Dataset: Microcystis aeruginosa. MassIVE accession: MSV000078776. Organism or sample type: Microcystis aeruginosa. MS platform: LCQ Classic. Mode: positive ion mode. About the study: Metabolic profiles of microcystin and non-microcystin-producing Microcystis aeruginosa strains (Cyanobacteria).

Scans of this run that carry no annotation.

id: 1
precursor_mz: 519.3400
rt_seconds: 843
MZ: [222.9291, 250.7739, 336.9299, 364.9030, 404.9841, 408.0665, 432.9953, 434.0045, 435.0098, 436.0203, 436.9664, 448.0604, 474.9598, 475.9274, 490.9866, 492.0942, 501.1024, 502.0119]
intensity: [12, 15, 29, 15, 59, 24, 18, 66, 12, 54, 11, 22, 16, 14, 100, 19, 59, 10]

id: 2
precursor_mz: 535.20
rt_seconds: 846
MZ: [225.0236, 268.9744, 389.9767, 406.0690, 422.0140, 424.0271, 432.0585, 449.9595, 450.9800, 461.1224, 490.0224, 491.0331, 501.0736, 506.9946, 517.0918, 518.1001]
intensity: [3, 8, 2, 4, 2, 17, 3, 29, 3, 4, 5, 8, 4, 8, 100, 15]

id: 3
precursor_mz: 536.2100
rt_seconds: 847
MZ: [225.0158, 268.9393, 406.0745, 421.9493, 424.0451, 425.0811, 432.0383, 433.0830, 449.9606, 450.9514, 461.1482, 490.0305, 491.0586, 501.0836, 507.0691, 508.0632, 517.1130, 518.1072]
intensity: [4, 8, 3, 3, 17, 4, 3, 3, 33, 6, 4, 5, 11, 4, 8, 3, 100, 29]

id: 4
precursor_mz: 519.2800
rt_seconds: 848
MZ: [250.8416, 278.8438, 283.8248, 347.6895, 405.1281, 433.1420, 434.0251, 435.0057, 436.0867, 447.9093, 472.7391, 474.9683, 475.9738, 488.9118, 489.9435, 491.0552, 491.9769, 500.9043]
intensity: [13, 20, 12, 12, 21, 18, 44, 26, 20, 49, 23, 23, 20, 23, 19, 100, 51, 57]

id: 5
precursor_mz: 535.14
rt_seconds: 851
MZ: [224.9620, 268.9205, 405.9458, 422.0182, 423.9977, 432.0383, 433.0573, 449.9015, 450.9902, 461.0293, 489.9339, 491.0234, 507.0468, 517.0883, 518.1057]
intensity: [4, 8, 3, 2, 10, 5, 4, 36, 3, 6, 5, 11, 16, 100, 13]

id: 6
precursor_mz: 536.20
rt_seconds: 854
MZ: [224.9791, 268.8979, 377.9905, 422.0101, 424.0178, 424.9200, 431.9557, 432.9358, 449.9205, 450.9795, 461.0188, 491.0186, 501.0637, 507.0588, 508.0729, 517.1104, 518.1176, 519.1931]
intensity: [4, 7, 3, 7, 18, 3, 3, 3, 35, 11, 5, 9, 5, 32, 15, 100, 36, 8]

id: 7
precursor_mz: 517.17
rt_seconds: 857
MZ: [166.9468, 196.9836, 197.9210, 222.8861, 250.7385, 261.9468, 307.7733, 350.8887, 362.8781, 388.9681, 404.8624, 405.9568, 431.9792, 433.8725, 445.9822, 472.9589, 488.9598, 499.0729]
intensity: [5, 6, 40, 100, 50, 4, 7, 8, 9, 6, 7, 34, 17, 34, 10, 20, 32, 38]

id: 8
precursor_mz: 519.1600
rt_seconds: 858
MZ: [197.9506, 222.9637, 223.9605, 250.8233, 251.8220, 365.0261, 407.0656, 408.0179, 433.9716, 434.9800, 435.9570, 473.9886, 474.9343, 475.9713, 490.0388, 490.9970, 500.1111, 501.0895]
intensity: [27, 50, 48, 32, 27, 17, 31, 86, 32, 22, 33, 24, 25, 50, 25, 27, 40, 100]

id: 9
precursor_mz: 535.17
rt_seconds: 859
MZ: [224.8859, 268.8841, 355.7970, 405.7883, 423.9610, 449.8806, 451.0568, 460.9915, 489.1019, 490.0866, 490.9894, 507.0781, 517.0605, 518.1267]
intensity: [3, 9, 2, 2, 13, 29, 3, 7, 3, 7, 6, 9, 100, 23]

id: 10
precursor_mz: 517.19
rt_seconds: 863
MZ: [196.8928, 197.8807, 222.9037, 223.9349, 250.7451, 276.8098, 307.8008, 332.9612, 350.9214, 362.9500, 404.9816, 405.9804, 431.9818, 433.8427, 445.9299, 472.9612, 488.9835, 499.0916]
intensity: [10, 43, 100, 6, 54, 6, 5, 5, 7, 8, 7, 44, 31, 34, 10, 16, 37, 36]

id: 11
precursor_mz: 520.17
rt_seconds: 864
MZ: [222.8245, 295.2037, 364.8711, 381.9326, 390.9524, 405.9808, 407.9113, 409.0266, 434.0061, 435.9715, 447.8096, 474.8671, 475.9987, 476.9760, 484.8708, 491.0943, 501.0314, 502.0557]
intensity: [18, 12, 31, 10, 16, 18, 86, 13, 24, 44, 15, 31, 52, 21, 10, 22, 100, 42]

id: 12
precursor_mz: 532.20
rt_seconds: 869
MZ: [179.9847, 196.9477, 197.9157, 264.1738, 264.9187, 292.8409, 336.9944, 349.8836, 394.0732, 419.9164, 421.9205, 447.9310, 487.9934, 488.9543, 505.0013, 515.0139, 515.9902]
intensity: [2, 41, 32, 2, 100, 20, 12, 4, 2, 8, 10, 12, 6, 30, 14, 58, 5]
